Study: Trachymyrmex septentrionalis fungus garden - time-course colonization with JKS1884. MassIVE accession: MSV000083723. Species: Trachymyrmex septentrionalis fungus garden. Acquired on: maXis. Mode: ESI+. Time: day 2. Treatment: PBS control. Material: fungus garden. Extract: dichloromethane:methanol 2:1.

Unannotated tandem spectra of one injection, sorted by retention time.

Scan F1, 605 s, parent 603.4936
m/z 177.112:3 | 207.101:3 | 356.386:3 | 393.221:2 | 427.306:2 | 526.467:2 | 543.465:2 | 600.496:3 | 600.577:2 | 601.427:2 | 601.513:2 | 601.588:2 | 603.496:100

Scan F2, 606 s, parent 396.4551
m/z 102.099:5 | 120.090:5 | 149.140:7 | 157.101:4 | 191.170:4 | 284.111:4 | 285.335:4 | 326.949:5 | 396.454:100

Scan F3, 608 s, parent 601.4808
m/z 113.051:3 | 136.049:4 | 177.058:4 | 207.140:3 | 307.263:4 | 326.386:3 | 349.200:4 | 350.311:3 | 433.246:4 | 487.338:3 | 601.481:100

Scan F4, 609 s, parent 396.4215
m/z 95.090:8 | 124.090:7 | 144.181:7 | 154.159:9 | 161.135:7 | 177.123:8 | 219.216:9 | 271.115:7 | 282.327:6 | 284.292:12 | 310.338:7 | 328.356:12 | 394.313:9 | 396.417:100

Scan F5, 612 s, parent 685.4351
m/z 685.286:1 | 685.436:100

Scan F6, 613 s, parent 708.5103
m/z 439.202:20 | 440.206:5 | 495.264:97 | 496.267:28 | 497.272:5 | 551.327:100 | 552.330:31 | 553.333:7 | 607.390:79 | 608.392:30 | 609.396:6 | 663.452:43 | 664.455:19 | 665.458:5

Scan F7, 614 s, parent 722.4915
m/z 439.202:12 | 495.264:63 | 496.268:18 | 497.271:3 | 551.326:67 | 552.331:21 | 553.334:5 | 607.390:45 | 608.393:21 | 609.397:5 | 663.452:24 | 664.456:12 | 685.435:100 | 686.438:5

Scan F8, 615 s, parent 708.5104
m/z 439.201:17 | 440.207:5 | 495.264:83 | 496.268:28 | 497.271:5 | 551.327:100 | 552.330:34 | 553.334:7 | 607.390:78 | 608.394:31 | 609.395:7 | 663.452:43 | 664.455:20 | 665.458:5

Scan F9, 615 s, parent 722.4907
m/z 439.202:14 | 495.263:61 | 496.267:18 | 497.269:3 | 551.327:61 | 552.331:22 | 553.332:5 | 607.389:49 | 608.394:24 | 609.396:5 | 663.452:26 | 664.453:11 | 685.435:100 | 686.439:5

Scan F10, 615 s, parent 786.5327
m/z 123.097:8 | 124.091:100 | 125.088:18 | 184.075:6 | 439.200:2 | 495.263:17 | 496.268:6 | 551.327:25 | 552.328:9 | 607.390:21 | 608.394:8 | 609.396:2 | 663.453:12 | 664.453:5

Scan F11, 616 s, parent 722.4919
m/z 439.202:11 | 495.264:56 | 496.268:17 | 497.274:3 | 551.327:56 | 552.329:18 | 553.334:4 | 607.390:39 | 608.392:17 | 609.398:3 | 663.454:22 | 664.455:9 | 685.435:100 | 686.443:7

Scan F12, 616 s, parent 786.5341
m/z 123.096:6 | 124.091:100 | 125.087:16 | 126.089:2 | 184.076:5 | 439.201:5 | 495.267:20 | 496.266:5 | 551.328:20 | 552.334:7 | 607.391:20 | 608.391:6 | 663.451:8 | 664.453:6

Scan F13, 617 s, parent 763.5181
m/z 98.075:10 | 100.118:3 | 101.076:100 | 102.133:30 | 103.083:2 | 104.079:2 | 159.116:3 | 184.074:3 | 185.079:3 | 263.235:3 | 551.329:2 | 743.526:2

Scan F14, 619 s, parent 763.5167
m/z 98.077:15 | 100.116:6 | 101.076:100 | 102.080:17 | 102.132:38 | 137.099:4 | 144.145:5 | 184.072:20 | 204.117:5 | 277.224:5 | 335.219:6 | 608.401:5 | 675.472:5 | 761.612:5

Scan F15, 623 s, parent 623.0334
m/z 289.944:13 | 300.325:68 | 301.324:16 | 331.950:15 | 393.973:23 | 413.977:13 | 415.966:12 | 455.984:11 | 475.985:16 | 477.989:40 | 540.006:100 | 558.030:21 | 620.708:37 | 623.035:71

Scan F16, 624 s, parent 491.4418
m/z 133.989:5 | 135.123:5 | 164.988:5 | 175.081:5 | 187.153:6 | 217.024:6 | 263.128:6 | 284.295:6 | 303.155:5 | 327.064:5 | 369.797:5 | 418.373:5 | 489.391:6 | 491.443:100

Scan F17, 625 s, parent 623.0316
m/z 289.943:14 | 300.325:85 | 301.326:28 | 393.970:23 | 413.980:12 | 415.974:17 | 457.986:12 | 475.995:26 | 477.994:40 | 540.008:92 | 541.005:17 | 558.016:37 | 620.702:56 | 623.029:100

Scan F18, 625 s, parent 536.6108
m/z 281.294:4 | 282.279:30 | 283.281:5 | 284.286:1 | 284.331:4 | 299.304:4 | 300.315:1 | 534.597:1 | 536.611:100

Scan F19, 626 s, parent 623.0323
m/z 300.325:55 | 301.331:16 | 309.953:13 | 393.970:25 | 413.974:12 | 455.986:16 | 475.990:38 | 477.987:30 | 478.986:13 | 540.004:85 | 541.005:14 | 558.010:32 | 620.700:72 | 623.036:100

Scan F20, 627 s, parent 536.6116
m/z 281.294:2 | 282.279:13 | 283.281:2 | 284.330:5 | 285.334:1 | 299.307:2 | 300.321:1 | 534.598:1 | 536.611:100

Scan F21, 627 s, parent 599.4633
m/z 311.295:4 | 359.347:4 | 407.226:4 | 564.645:4 | 596.523:4 | 596.579:5 | 597.601:5 | 599.467:100

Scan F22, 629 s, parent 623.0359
m/z 300.325:89 | 301.327:17 | 331.943:6 | 416.967:6 | 455.998:6 | 476.008:6 | 477.984:14 | 517.461:7 | 540.012:37 | 558.005:9 | 620.462:7 | 620.700:41 | 621.421:8 | 623.031:100

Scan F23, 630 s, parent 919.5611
m/z 477.262:16 | 506.263:36 | 507.269:18 | 518.238:21 | 563.271:33 | 564.275:18 | 578.281:64 | 579.284:27 | 591.261:30 | 604.272:33 | 622.278:33 | 902.528:16 | 902.572:19 | 919.562:100

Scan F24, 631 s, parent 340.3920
m/z 156.179:2 | 157.178:2 | 254.287:10 | 271.156:2 | 272.295:8 | 286.312:2 | 296.335:2 | 298.355:2 | 310.359:3 | 338.371:2 | 340.392:100

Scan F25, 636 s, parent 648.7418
m/z 132.090:6 | 142.169:7 | 195.144:5 | 235.237:6 | 266.284:6 | 295.061:5 | 328.359:7 | 340.373:6 | 353.184:6 | 422.299:5 | 588.547:7 | 593.630:5 | 646.737:11 | 648.741:100

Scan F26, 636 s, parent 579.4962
m/z 101.076:4 | 268.296:5 | 271.316:4 | 282.281:6 | 284.289:6 | 295.291:7 | 296.334:8 | 300.297:4 | 300.329:8 | 301.333:4 | 310.358:5 | 324.361:4 | 352.386:4 | 579.493:100

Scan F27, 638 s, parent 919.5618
m/z 476.253:9 | 503.244:5 | 520.269:7 | 531.231:11 | 532.240:13 | 559.239:14 | 591.258:100 | 592.261:47 | 593.271:11 | 659.288:12 | 677.296:34 | 678.300:13 | 679.331:5 | 919.557:18

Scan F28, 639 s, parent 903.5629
m/z 460.225:20 | 492.251:24 | 519.238:35 | 520.245:100 | 521.246:37 | 548.281:13 | 575.261:13 | 593.271:14 | 606.284:87 | 607.287:34 | 635.286:15 | 885.550:16 | 886.560:25 | 903.564:83

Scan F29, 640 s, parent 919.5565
m/z 531.236:14 | 532.251:8 | 533.232:7 | 559.245:10 | 591.197:9 | 591.257:100 | 592.264:46 | 659.285:10 | 660.289:12 | 677.295:30 | 678.293:28 | 901.547:9 | 902.548:6 | 919.552:13

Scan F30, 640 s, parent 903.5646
m/z 460.225:23 | 492.251:25 | 505.221:14 | 519.238:36 | 520.246:100 | 521.248:35 | 548.275:19 | 575.264:14 | 593.273:17 | 606.283:81 | 607.287:35 | 635.285:14 | 886.558:18 | 903.564:79

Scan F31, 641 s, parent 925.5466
m/z 527.203:28 | 538.239:17 | 539.236:19 | 541.219:20 | 542.229:100 | 543.234:19 | 551.245:16 | 597.251:42 | 627.251:60 | 628.265:75 | 629.270:28 | 907.541:52 | 908.539:26 | 925.549:97

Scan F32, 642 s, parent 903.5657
m/z 460.222:19 | 492.250:20 | 505.223:11 | 519.240:33 | 520.245:100 | 521.249:33 | 548.281:14 | 575.263:14 | 593.275:13 | 606.285:78 | 607.287:38 | 635.285:17 | 886.559:18 | 903.565:73

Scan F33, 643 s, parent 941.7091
m/z 317.215:17 | 335.218:36 | 701.497:31 | 740.606:17 | 753.522:17 | 765.528:70 | 766.532:38 | 835.597:25 | 836.608:43 | 853.615:100 | 854.625:54 | 855.623:21 | 924.702:17 | 941.702:21

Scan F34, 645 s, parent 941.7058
m/z 240.063:30 | 317.206:22 | 335.222:23 | 377.260:27 | 461.359:37 | 541.383:28 | 629.476:34 | 701.493:49 | 765.526:46 | 766.532:22 | 835.610:53 | 836.612:42 | 853.624:100 | 854.611:60

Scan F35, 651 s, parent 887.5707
m/z 115.970:3 | 173.119:3 | 291.991:4 | 308.292:3 | 351.166:3 | 359.159:3 | 575.276:4 | 576.281:4 | 593.271:4 | 714.979:3 | 827.518:3 | 827.570:7 | 828.543:5 | 887.570:100

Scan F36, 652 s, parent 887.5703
m/z 207.135:3 | 351.253:5 | 459.220:7 | 533.262:4 | 547.274:4 | 575.284:4 | 594.283:4 | 749.031:4 | 817.492:3 | 827.559:4 | 827.589:5 | 828.564:5 | 829.545:3 | 887.573:100

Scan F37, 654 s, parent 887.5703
m/z 241.161:3 | 449.344:3 | 459.210:3 | 461.348:4 | 487.254:3 | 533.389:3 | 557.404:3 | 565.236:3 | 593.255:4 | 593.284:3 | 811.540:3 | 828.545:4 | 869.756:3 | 887.569:100

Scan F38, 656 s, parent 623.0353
m/z 274.934:7 | 300.325:100 | 301.329:19 | 333.951:7 | 393.968:7 | 395.966:9 | 413.988:7 | 475.996:15 | 477.991:35 | 540.004:46 | 541.007:9 | 558.019:23 | 620.704:51 | 623.036:52

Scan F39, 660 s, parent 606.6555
m/z 267.265:12 | 284.336:12 | 296.337:9 | 300.314:9 | 310.351:9 | 323.334:9 | 328.359:16 | 340.397:9 | 352.381:7 | 354.378:6 | 370.402:9 | 416.350:6 | 604.673:6 | 606.653:100

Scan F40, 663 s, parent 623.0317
m/z 300.324:100 | 301.333:16 | 351.967:8 | 384.415:6 | 393.965:14 | 413.969:10 | 455.983:6 | 475.994:10 | 477.989:18 | 540.004:44 | 558.010:10 | 620.705:49 | 621.405:10 | 623.033:39

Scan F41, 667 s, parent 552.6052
m/z 109.106:5 | 149.143:5 | 267.275:5 | 268.267:7 | 285.340:7 | 296.328:65 | 297.331:17 | 298.305:6 | 299.054:5 | 299.348:7 | 300.326:10 | 534.588:11 | 550.615:79 | 552.604:100

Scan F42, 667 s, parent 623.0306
m/z 204.969:10 | 291.940:9 | 300.326:100 | 301.331:13 | 391.965:8 | 393.967:14 | 415.974:15 | 455.986:9 | 477.984:13 | 540.006:40 | 558.009:19 | 620.710:53 | 621.435:11 | 623.035:50

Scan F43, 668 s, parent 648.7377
m/z 109.072:4 | 137.055:4 | 137.136:5 | 191.105:5 | 207.120:5 | 215.132:4 | 224.094:5 | 247.237:4 | 257.264:5 | 287.106:5 | 328.352:5 | 356.389:6 | 646.729:6 | 648.731:100

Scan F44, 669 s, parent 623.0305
m/z 291.941:8 | 300.262:8 | 300.325:100 | 301.329:31 | 331.948:11 | 393.966:12 | 415.970:12 | 458.002:7 | 477.993:12 | 540.006:58 | 558.018:17 | 620.704:42 | 621.425:7 | 623.030:38

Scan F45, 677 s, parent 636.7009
m/z 148.004:6 | 183.174:7 | 202.995:7 | 282.315:8 | 283.255:7 | 301.327:9 | 325.362:7 | 328.350:6 | 356.350:9 | 356.387:100 | 357.396:15 | 367.249:6 | 634.696:10 | 636.709:28

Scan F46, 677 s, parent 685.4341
m/z 149.105:5 | 150.066:5 | 157.111:5 | 170.964:5 | 223.180:5 | 252.088:6 | 319.261:6 | 340.389:5 | 430.098:5 | 685.432:100

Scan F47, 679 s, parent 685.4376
m/z 132.009:7 | 148.091:6 | 169.115:6 | 170.009:5 | 183.139:6 | 251.124:6 | 342.356:6 | 344.029:6 | 683.428:6 | 683.577:5 | 685.435:100

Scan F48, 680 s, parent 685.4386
m/z 133.980:5 | 191.108:7 | 197.071:5 | 457.287:6 | 683.432:7 | 683.585:8 | 685.434:100

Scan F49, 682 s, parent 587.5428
m/z 240.145:4 | 255.085:4 | 280.244:5 | 365.018:5 | 529.430:6 | 584.433:5 | 587.547:100

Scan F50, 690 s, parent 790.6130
m/z 109.107:6 | 158.966:6 | 184.080:14 | 269.864:5 | 279.078:5 | 402.267:6 | 420.271:36 | 421.276:16 | 447.260:6 | 722.629:100 | 723.625:52 | 724.615:9 | 725.630:7 | 787.672:6

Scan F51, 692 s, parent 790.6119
m/z 124.091:5 | 165.178:3 | 184.079:7 | 402.268:3 | 420.272:13 | 421.274:5 | 531.963:3 | 545.484:3 | 553.334:3 | 681.638:3 | 722.625:100 | 723.568:3 | 723.625:22 | 724.629:13

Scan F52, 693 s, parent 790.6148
m/z 184.074:18 | 215.130:4 | 285.017:4 | 301.211:8 | 313.174:4 | 384.239:6 | 420.266:34 | 493.389:5 | 603.579:5 | 722.538:6 | 722.623:100 | 723.521:11 | 723.619:42 | 724.641:15

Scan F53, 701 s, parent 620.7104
m/z 269.938:8 | 287.956:10 | 296.302:8 | 300.324:100 | 301.325:20 | 353.954:9 | 393.970:25 | 455.978:11 | 456.984:11 | 477.991:22 | 540.007:65 | 557.979:8 | 558.026:15 | 620.711:74

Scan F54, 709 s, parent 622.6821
m/z 125.995:12 | 300.295:22 | 300.327:94 | 301.328:26 | 393.969:24 | 413.974:14 | 415.972:18 | 455.990:12 | 540.002:48 | 541.011:16 | 558.023:13 | 620.640:22 | 620.706:100 | 622.683:13

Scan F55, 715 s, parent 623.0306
m/z 245.949:7 | 292.926:6 | 300.326:100 | 301.330:21 | 331.952:6 | 351.953:7 | 393.971:10 | 475.995:12 | 477.986:13 | 540.000:43 | 558.013:10 | 620.701:53 | 621.417:7 | 623.030:38

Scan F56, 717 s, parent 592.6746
m/z 256.295:1 | 267.263:1 | 272.294:1 | 284.332:3 | 300.330:2 | 312.323:1 | 314.338:1 | 338.378:1 | 356.382:4 | 389.186:1 | 589.413:1 | 590.612:1 | 590.656:7 | 592.673:100

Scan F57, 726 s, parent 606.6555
m/z 151.148:6 | 267.273:6 | 282.317:5 | 293.130:6 | 296.336:16 | 352.400:13 | 353.404:5 | 354.377:11 | 544.972:6 | 560.384:5 | 590.649:6 | 591.664:7 | 604.669:12 | 606.654:100

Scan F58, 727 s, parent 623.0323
m/z 289.942:14 | 300.326:32 | 331.950:15 | 351.961:17 | 393.972:31 | 413.979:15 | 455.991:23 | 475.990:21 | 477.987:34 | 540.008:94 | 541.012:12 | 558.016:36 | 620.708:38 | 623.033:100

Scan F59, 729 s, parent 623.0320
m/z 289.941:8 | 331.952:12 | 351.961:11 | 393.972:24 | 413.978:11 | 415.973:14 | 455.986:16 | 475.994:23 | 477.991:35 | 540.005:99 | 541.005:9 | 558.015:36 | 620.706:14 | 623.033:100

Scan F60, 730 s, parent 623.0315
m/z 331.952:10 | 351.957:8 | 393.968:23 | 413.972:8 | 415.973:17 | 455.982:16 | 457.980:8 | 475.992:21 | 477.988:34 | 540.005:100 | 541.006:10 | 558.015:36 | 620.697:9 | 623.031:82

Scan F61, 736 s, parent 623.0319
m/z 331.955:13 | 351.959:8 | 393.969:23 | 413.976:17 | 415.973:18 | 455.989:17 | 457.983:9 | 475.994:29 | 477.988:33 | 540.005:100 | 541.004:10 | 558.017:31 | 559.019:7 | 623.032:86

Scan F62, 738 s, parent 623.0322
m/z 331.952:9 | 351.960:7 | 353.952:8 | 393.970:25 | 413.977:16 | 415.973:15 | 455.986:23 | 457.981:7 | 475.991:25 | 477.989:38 | 540.006:100 | 541.011:11 | 558.016:31 | 623.032:78

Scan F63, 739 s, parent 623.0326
m/z 289.942:9 | 331.953:14 | 351.960:9 | 393.969:25 | 413.977:18 | 415.973:14 | 455.987:25 | 457.985:7 | 475.995:22 | 477.990:37 | 540.007:100 | 541.009:12 | 558.017:30 | 623.032:88

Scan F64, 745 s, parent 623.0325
m/z 331.955:11 | 351.960:10 | 353.953:6 | 393.971:23 | 413.978:12 | 415.971:16 | 455.984:19 | 457.983:6 | 475.992:22 | 477.989:35 | 540.006:92 | 541.009:12 | 558.017:32 | 623.032:100

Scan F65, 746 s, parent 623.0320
m/z 289.942:7 | 331.953:11 | 351.960:11 | 393.970:26 | 413.977:15 | 415.972:14 | 455.987:20 | 457.985:7 | 475.993:22 | 477.988:42 | 540.006:100 | 541.008:12 | 558.016:34 | 623.033:88

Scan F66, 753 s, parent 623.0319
m/z 289.943:5 | 331.953:11 | 351.959:8 | 393.970:23 | 413.976:15 | 415.972:13 | 455.987:20 | 457.982:7 | 475.992:21 | 477.988:38 | 540.006:100 | 541.008:13 | 558.016:31 | 623.032:93

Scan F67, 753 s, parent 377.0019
m/z 113.966:14 | 115.963:12 | 131.979:10 | 133.973:100 | 149.976:10 | 151.982:20 | 174.905:9 | 230.891:11 | 274.938:9 | 298.975:10 | 332.869:10 | 332.935:10 | 355.190:18 | 374.796:9

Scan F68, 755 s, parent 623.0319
m/z 289.943:7 | 331.953:12 | 351.960:9 | 393.969:21 | 413.977:17 | 415.972:15 | 455.987:19 | 457.983:5 | 475.993:23 | 477.989:39 | 540.005:100 | 541.007:11 | 558.016:32 | 623.032:96

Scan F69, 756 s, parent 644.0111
m/z 186.964:8 | 194.949:6 | 206.906:7 | 243.925:7 | 267.916:7 | 282.878:7 | 288.942:7 | 415.988:7 | 417.973:7 | 437.986:7 | 462.737:7 | 602.026:20 | 622.024:20 | 644.010:100

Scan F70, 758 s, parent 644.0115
m/z 266.910:15 | 355.298:6 | 400.849:7 | 458.943:7 | 498.715:9 | 518.007:8 | 520.670:7 | 601.974:7 | 602.026:32 | 603.025:7 | 616.174:8 | 617.981:6 | 622.027:17 | 644.015:100

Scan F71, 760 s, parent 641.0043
m/z 174.901:6 | 250.938:17 | 299.021:7 | 500.789:7 | 517.997:7 | 537.142:9 | 540.766:8 | 549.251:7 | 561.036:7 | 582.022:6 | 602.026:100 | 603.023:28 | 622.049:14 | 640.997:18

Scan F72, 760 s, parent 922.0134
m/z 131.035:6 | 214.901:6 | 225.036:5 | 238.930:7 | 280.885:7 | 369.173:5 | 589.164:7 | 598.132:6 | 602.679:8 | 622.032:29 | 705.991:17 | 720.115:6 | 789.988:5 | 922.010:100

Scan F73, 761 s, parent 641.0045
m/z 250.941:32 | 289.926:9 | 393.982:17 | 441.755:9 | 456.905:9 | 517.361:9 | 531.553:10 | 550.178:10 | 574.771:12 | 582.013:9 | 602.022:100 | 604.033:11 | 622.022:24 | 641.013:19

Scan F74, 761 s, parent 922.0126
m/z 284.924:5 | 433.434:4 | 480.347:5 | 547.682:4 | 549.724:4 | 622.029:19 | 687.472:6 | 705.968:6 | 764.341:5 | 764.694:4 | 775.661:5 | 801.244:5 | 832.291:4 | 922.016:100

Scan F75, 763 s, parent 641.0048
m/z 207.928:6 | 266.912:12 | 416.991:7 | 455.989:9 | 496.781:7 | 544.768:6 | 568.678:7 | 601.962:13 | 602.025:100 | 603.035:15 | 619.974:7 | 622.019:20 | 637.971:9 | 640.997:10

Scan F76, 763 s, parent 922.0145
m/z 158.983:3 | 194.003:4 | 288.831:3 | 295.893:3 | 467.137:3 | 536.205:3 | 622.030:15 | 623.072:4 | 705.980:4 | 816.042:3 | 870.375:4 | 878.272:4 | 905.667:3 | 922.014:100

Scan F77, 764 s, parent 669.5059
m/z 201.998:4 | 284.924:4 | 325.871:5 | 539.967:4 | 540.018:5 | 558.022:4 | 582.039:5 | 602.025:34 | 610.686:5 | 622.029:100 | 622.987:5 | 623.032:10 | 624.027:5 | 641.010:12

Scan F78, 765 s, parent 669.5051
m/z 291.940:4 | 331.035:5 | 510.369:4 | 561.793:4 | 561.999:4 | 582.029:5 | 602.028:23 | 603.010:6 | 622.029:100 | 623.033:21 | 640.004:4 | 641.006:7 | 648.981:7 | 649.499:4

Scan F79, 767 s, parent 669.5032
m/z 477.987:10 | 520.004:8 | 540.010:9 | 541.026:6 | 574.250:7 | 582.007:7 | 602.026:51 | 603.036:7 | 621.915:6 | 622.026:100 | 623.033:25 | 638.985:15 | 641.007:13 | 641.514:8

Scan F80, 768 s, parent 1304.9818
m/z 602.020:5 | 622.035:29 | 683.960:7 | 701.849:9 | 701.964:100 | 702.971:14 | 703.963:23 | 704.972:11 | 711.956:9 | 713.961:7 | 881.303:5 | 1034.172:5 | 1151.418:5 | 1304.973:15

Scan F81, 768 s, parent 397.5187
m/z 113.968:12 | 115.963:81 | 116.978:11 | 131.979:22 | 132.974:10 | 133.973:100 | 151.982:72 | 175.984:14 | 328.977:11 | 331.959:14 | 346.995:11 | 351.958:10 | 373.966:21 | 393.969:13

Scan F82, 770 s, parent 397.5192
m/z 113.968:10 | 115.963:31 | 131.980:20 | 133.973:100 | 134.971:12 | 151.982:37 | 247.937:9 | 265.941:8 | 327.983:9 | 328.982:12 | 331.225:8 | 373.964:12 | 393.975:10 | 395.964:12

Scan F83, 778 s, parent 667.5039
m/z 395.964:4 | 413.970:5 | 501.992:4 | 519.996:4 | 540.009:19 | 558.035:6 | 581.999:7 | 602.019:34 | 603.020:7 | 622.029:100 | 623.035:20 | 624.054:4 | 631.846:4 | 641.008:5

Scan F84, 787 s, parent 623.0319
m/z 289.943:7 | 331.954:11 | 351.958:8 | 393.970:21 | 413.975:14 | 415.973:15 | 455.985:19 | 457.983:7 | 475.994:24 | 477.989:40 | 540.006:100 | 541.007:11 | 558.017:33 | 623.032:98

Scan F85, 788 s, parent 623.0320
m/z 289.943:6 | 331.954:13 | 351.959:7 | 393.971:23 | 395.967:6 | 413.975:13 | 415.971:14 | 455.986:22 | 475.993:22 | 477.989:39 | 540.005:100 | 541.008:13 | 558.015:33 | 623.032:98

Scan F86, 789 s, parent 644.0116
m/z 168.016:7 | 293.983:8 | 310.982:8 | 373.958:11 | 422.425:8 | 518.004:13 | 542.020:10 | 562.004:8 | 582.016:11 | 602.025:100 | 603.023:21 | 622.031:11 | 637.978:13 | 644.009:76

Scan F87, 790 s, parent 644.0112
m/z 300.979:6 | 319.004:7 | 455.982:10 | 475.986:6 | 537.999:6 | 562.012:6 | 564.012:5 | 575.944:6 | 582.023:7 | 602.023:42 | 603.013:8 | 617.974:9 | 619.974:8 | 644.006:100

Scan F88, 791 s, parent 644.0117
m/z 173.979:4 | 270.009:4 | 393.969:11 | 513.822:5 | 517.994:6 | 539.997:5 | 541.993:6 | 577.220:5 | 582.030:8 | 600.016:4 | 602.027:57 | 603.035:9 | 639.974:4 | 644.010:100

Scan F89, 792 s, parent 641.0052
m/z 269.969:6 | 312.188:5 | 403.139:4 | 517.754:4 | 519.968:4 | 554.843:4 | 561.998:6 | 582.020:8 | 602.022:100 | 603.026:12 | 619.972:4 | 631.499:4 | 637.980:8

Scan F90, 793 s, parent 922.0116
m/z 205.076:3 | 305.253:4 | 622.026:4 | 677.980:4 | 705.997:3 | 789.980:5 | 792.095:3 | 922.018:100

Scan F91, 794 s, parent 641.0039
m/z 165.127:5 | 265.940:4 | 288.018:4 | 413.977:4 | 453.984:6 | 455.996:4 | 489.055:4 | 517.994:7 | 539.998:9 | 561.990:5 | 582.007:16 | 602.023:100 | 603.017:12 | 622.018:6
